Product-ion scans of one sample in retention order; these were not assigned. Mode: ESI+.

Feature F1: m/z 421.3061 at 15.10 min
76.957 15
130.988 11
133.025 14
146.981 33
162.066 12
164.993 9
203.042 9
221.057 12
225.101 13
228.913 10
261.164 9
288.835 12
293.115 9
312.735 9
317.132 10
317.352 9
320.152 10
321.143 28
335.090 11
335.848 12
338.721 9
341.220 12
346.864 12
361.704 9
361.897 9
373.210 10
376.674 12
382.712 13
384.205 21
402.411 10
407.284 9
408.687 11
416.383 10
418.261 14
419.183 100
419.278 10

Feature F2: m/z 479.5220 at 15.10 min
125.046 18
151.027 11
173.007 15
197.006 12
221.195 12
227.112 12
235.191 14
251.125 14
262.226 11
265.955 11
319.326 17
321.327 37
322.332 12
322.803 12
380.147 11
394.398 12
394.762 14
405.366 12
421.360 29
422.364 11
423.369 18
431.325 14
460.295 20
461.431 100
462.432 33
463.432 12
464.425 14
465.493 14
477.237 11
477.336 8

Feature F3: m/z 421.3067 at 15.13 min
97.967 9
130.032 10
135.085 10
140.962 10
141.087 11
146.980 8
152.073 11
179.099 8
187.001 8
195.138 8
221.058 11
239.766 10
254.843 8
284.870 9
302.072 8
315.196 9
321.149 6
322.140 9
334.139 8
335.124 9
343.919 10
351.124 12
355.917 10
360.845 8
365.152 8
370.036 10
376.902 10
378.983 9
404.040 10
406.488 8
418.293 9
419.180 100

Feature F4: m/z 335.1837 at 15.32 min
137.879 51
148.826 65
191.180 54
194.105 59
196.121 72
225.051 64
235.237 54
237.163 61
261.016 52
265.974 90
278.175 54
294.239 68
294.350 62
307.915 100
326.166 65
332.265 59
333.152 51
333.214 62

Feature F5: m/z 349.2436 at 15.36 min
117.069 54
119.903 50
133.020 44
137.135 46
171.792 42
207.029 48
222.814 34
223.010 39
235.838 51
265.066 48
284.857 59
289.169 51
305.242 49
309.072 47
311.195 42
324.100 53
325.124 41
329.174 41
332.105 66
333.274 44
347.218 100
347.253 48

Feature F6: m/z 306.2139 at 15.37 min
117.009 50
132.894 43
149.023 100
172.981 34
175.116 37
192.067 34
207.101 35
207.930 32
212.074 47
232.910 36
239.742 32
239.859 31
257.012 35
261.917 36
276.042 41
304.289 34

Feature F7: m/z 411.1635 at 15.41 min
146.112 45
146.934 59
151.098 59
156.996 45
179.030 46
179.094 49
182.915 48
208.944 51
211.093 46
219.172 54
225.057 45
237.102 50
238.044 50
245.125 46
258.181 54
267.096 45
308.072 66
313.267 44
315.165 45
331.236 46
346.904 57
357.060 48
361.144 57
362.394 52
364.199 50
365.948 46
368.893 43
371.161 63
373.159 37
387.207 46
391.290 49
393.198 43
408.775 51
409.186 100
409.339 52
409.383 60

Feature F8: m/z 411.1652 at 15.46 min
140.958 91
254.295 100
256.891 85
286.119 82
322.304 85
342.910 100
343.264 88
356.715 96

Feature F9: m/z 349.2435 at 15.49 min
122.055 86
204.959 80
221.151 86
333.264 70
346.060 90
347.203 100

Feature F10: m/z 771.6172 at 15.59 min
129.985 62
177.050 59
246.102 60
277.076 54
298.913 56
320.859 54
332.321 69
343.873 56
359.197 63
382.142 62
441.802 65
450.072 62
487.356 51
498.927 56
509.082 62
513.199 57
538.683 54
562.182 56
634.905 56
682.830 53
705.708 60
737.986 56
739.376 71
767.524 100

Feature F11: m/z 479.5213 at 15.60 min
185.991 19
211.261 16
226.148 19
227.157 16
250.190 14
263.201 17
274.228 14
277.862 16
301.138 15
321.348 17
327.809 18
341.306 14
353.173 13
381.438 15
382.445 19
383.324 17
387.091 14
393.873 14
413.806 13
421.357 19
423.376 15
423.412 27
424.801 13
425.367 16
439.963 17
441.296 15
445.776 14
447.408 17
448.520 21
452.097 14
461.427 100
462.429 48
463.440 16
464.306 14
477.417 18
477.778 15

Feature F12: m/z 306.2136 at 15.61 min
70.961 23
84.013 18
100.894 21
149.025 100
160.914 19
219.961 26
235.867 23
238.223 19
243.129 23
283.309 22
290.190 23
303.148 20
304.146 23

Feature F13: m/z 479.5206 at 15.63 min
95.014 12
141.072 11
161.103 11
167.179 13
173.074 12
177.132 15
192.063 10
210.091 11
212.806 12
229.016 12
241.976 12
247.180 13
255.929 12
281.048 15
303.244 10
321.324 12
337.214 13
349.956 14
350.257 10
381.158 13
384.807 11
413.267 10
422.389 15
423.375 13
424.358 10
425.728 13
436.401 12
436.517 11
459.413 10
461.429 100
462.431 28
463.430 10
475.878 12
476.247 28
476.341 12
477.239 12

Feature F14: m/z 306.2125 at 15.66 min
69.905 44
93.045 39
109.078 37
132.026 35
149.021 100
151.098 36
163.931 40
172.035 37
179.969 38
184.888 36
212.857 29
229.905 44
239.160 36
245.078 34
245.889 36
262.704 46
287.247 47
304.177 36

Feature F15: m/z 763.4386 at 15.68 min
155.072 26
177.107 22
185.023 25
213.072 25
240.239 23
270.941 22
281.094 25
299.110 26
317.987 22
332.196 22
367.138 100
368.165 31
369.995 25
385.125 23
385.154 34
435.153 22
453.166 54
455.185 22
496.190 36
505.678 25
539.196 55
575.508 51
591.216 24
625.724 42
626.212 22
632.258 31
634.259 47
634.747 22
635.249 30
668.274 38
668.781 51
677.745 27
711.274 48
716.905 27
719.363 23
720.282 48

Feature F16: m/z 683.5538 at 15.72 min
206.993 62
243.203 81
273.183 86
284.233 78
320.787 90
366.803 65
411.901 68
427.300 83
427.874 64
430.901 76
460.360 68
463.195 64
465.327 71
484.539 64
508.987 67
525.626 64
530.441 68
565.991 68
582.722 83
589.607 65
594.804 65
607.412 60
607.873 84
612.391 64
623.130 76
636.786 62
640.886 67
650.717 86
669.055 62
672.896 64
678.566 65
679.722 73
680.392 64
680.480 100
680.750 92
681.789 78

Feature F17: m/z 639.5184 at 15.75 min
139.069 63
155.070 63
158.960 60
171.058 63
176.071 58
176.999 74
199.104 66
207.102 64
226.948 82
228.128 56
237.940 58
257.134 67
259.103 78
275.137 62
287.150 58
293.208 58
301.153 60
314.099 71
321.140 56
329.157 70
331.185 59
364.276 60
365.196 66
371.168 63
375.199 59
381.305 59
457.912 60
510.415 58
541.577 77
553.290 100
617.009 75
627.967 62
630.713 77
636.449 71
636.504 71
636.901 67

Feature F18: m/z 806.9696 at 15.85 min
195.065 54
207.999 49
226.955 66
247.001 41
252.964 44
268.960 40
277.059 43
281.102 43
283.107 47
299.111 71
367.139 100
413.656 46
453.173 49
454.178 48
455.318 47
459.745 41
505.102 44
541.383 46
582.232 41
582.751 62
603.238 42
625.246 70
625.740 43
626.253 44
668.266 51
677.267 43
679.416 41
711.359 72
712.284 41
712.788 47
717.461 47
728.747 44
757.779 49
763.828 46
764.296 42
805.304 53

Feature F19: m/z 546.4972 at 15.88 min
133.087 66
135.940 70
139.074 78
157.084 57
170.091 66
174.927 55
211.999 61
242.921 57
247.170 93
248.204 63
250.177 63
287.153 63
375.143 54
385.236 70
427.326 91
432.215 73
437.515 55
443.195 55
465.239 49
470.052 58
482.268 52
503.135 54
511.297 69
530.373 100
543.445 49

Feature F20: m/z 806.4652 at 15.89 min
148.963 28
196.062 44
242.918 29
281.100 100
299.104 54
357.433 27
362.304 27
367.139 90
385.147 52
386.143 51
453.180 57
454.174 40
457.082 28
471.185 52
472.191 32
539.206 44
557.216 55
582.224 30
584.058 30
625.245 80
629.630 28
643.262 48
668.267 42
668.751 39
677.271 59
677.783 30
678.281 63
711.277 58
721.822 30
729.287 39
754.303 41
755.321 39
763.322 31
763.570 31
795.831 55
797.320 57

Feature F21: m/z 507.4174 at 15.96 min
74.960 31
111.045 31
113.059 28
127.033 65
141.055 29
143.069 33
145.104 30
151.040 34
155.074 30
171.065 27
172.072 37
184.115 33
199.093 31
259.111 29
262.098 28
263.107 37
310.986 34
316.120 28
337.152 30
351.241 28
370.670 31
371.157 28
373.157 40
381.190 41
382.250 37
412.357 37
422.220 100
435.349 34
439.153 31
450.257 29
457.721 33
481.106 38
496.728 33
497.225 40
504.221 31
505.428 30

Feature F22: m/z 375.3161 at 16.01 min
47.957 77
94.912 60
128.952 68
158.965 73
175.952 63
205.226 48
213.122 77
231.219 63
235.048 63
235.136 68
242.917 85
249.108 100
305.016 58
317.356 60
357.282 85
369.406 58

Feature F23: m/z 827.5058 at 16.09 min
93.016 9
118.986 12
155.069 100
156.073 16
173.081 16
191.093 18
241.107 65
241.301 9
242.115 17
259.118 65
260.116 13
327.144 33
332.945 9
345.160 30
346.149 19
363.162 13
413.190 13
414.195 12
431.041 10
431.196 59
432.188 21
449.217 17
474.702 9
508.238 9
517.228 39
535.240 16
560.245 9
602.776 9
603.257 37
671.291 21
689.307 24
689.794 10
758.344 10
775.336 10
775.825 9
825.564 11

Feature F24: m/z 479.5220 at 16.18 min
77.989 12
125.107 15
169.049 14
179.942 11
180.022 11
219.099 11
225.147 11
226.144 13
227.160 13
229.196 16
305.246 14
318.950 11
321.321 13
321.871 13
350.141 13
369.931 13
373.215 14
399.125 13
421.361 16
423.368 18
425.383 11
446.410 12
459.208 11
459.762 16
461.270 13
461.351 11
461.426 100
462.253 15
462.431 36
463.434 13
465.408 13
470.924 13
476.239 44
476.295 12
477.243 20
477.430 21

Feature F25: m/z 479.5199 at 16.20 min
126.108 14
127.036 15
144.984 16
173.073 14
208.214 14
225.142 28
235.927 14
240.100 14
273.048 14
307.224 16
321.314 31
322.316 16
336.220 16
344.862 16
347.962 16
365.819 15
377.177 15
380.466 18
388.332 15
390.763 22
395.974 14
421.353 44
422.359 27
423.363 21
423.404 14
425.415 16
444.763 19
446.284 16
461.342 14
461.429 100
462.428 27
463.432 29
474.762 15
476.798 16
477.261 15
477.407 15

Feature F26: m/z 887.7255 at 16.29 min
195.061 25
199.967 7
213.076 10
281.100 67
282.103 17
299.112 23
300.108 13
367.134 97
368.141 23
385.143 29
453.173 100
454.176 20
471.183 28
539.210 60
540.216 12
557.211 14
625.249 34
625.772 8
626.246 12
643.260 17
711.280 61
712.287 18
720.791 16
729.289 15
754.313 9
754.812 9
763.304 9
797.318 27
797.827 10
799.322 9
815.334 19
816.331 13
840.820 10
841.329 8
883.345 26
884.346 9

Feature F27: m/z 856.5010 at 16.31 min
226.954 33
291.041 31
294.934 29
336.720 44
369.142 29
382.160 35
453.158 59
454.179 42
467.190 27
468.176 31
471.176 100
471.256 32
551.355 38
553.232 37
557.231 29
626.252 41
639.259 78
676.259 31
678.263 37
688.298 27
706.821 35
712.286 33
718.781 31
721.783 27
725.292 34
727.789 30
728.783 27
761.306 31
763.315 36
797.323 33
804.822 31
815.801 29
853.535 32
853.608 31
853.888 31
854.860 27

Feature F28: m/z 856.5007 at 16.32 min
107.967 34
146.122 35
209.077 34
226.950 35
279.139 33
280.998 31
281.095 63
283.750 32
333.097 33
346.764 38
367.138 45
385.143 49
453.177 100
454.169 35
467.191 45
485.994 31
487.201 31
554.231 38
557.222 71
558.216 48
575.523 37
610.914 37
639.257 44
643.255 38
657.269 33
718.291 50
725.315 37
726.320 33
729.305 43
761.307 56
770.827 69
797.318 58
804.342 37
813.316 33
813.854 34
854.368 45

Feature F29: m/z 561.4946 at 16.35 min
186.081 69
237.076 87
239.146 73
239.925 77
298.841 69
330.249 73
334.050 90
340.141 79
353.786 96
358.941 83
405.120 67
446.117 88
496.449 75
532.259 71
541.244 96
545.109 75
559.365 100
561.501 73

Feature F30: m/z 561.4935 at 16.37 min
155.068 71
162.094 86
245.080 90
252.885 64
274.109 78
303.282 83
309.202 74
337.156 69
349.185 50
353.935 62
384.136 74
384.924 86
425.133 76
429.151 76
444.868 64
487.945 76
494.566 71
506.485 64
509.373 78
513.925 76
526.292 67
535.247 74
546.908 100
548.934 79
558.135 64
559.146 74
559.432 79
559.542 62

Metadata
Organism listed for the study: Microbial and fungal isolates from lichen
Instrument: maXis
Study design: Microbial isolates (bacteria, fungi, cyanobacteria) were cultured from a Peltigera hymenina lichen on different agar media and extracted for LC-MS/MS. The data were co-networked with lichen scrape spectra to assign molecules to producer microbes.
Material: agar culture extract
Dataset: Lichen isolates
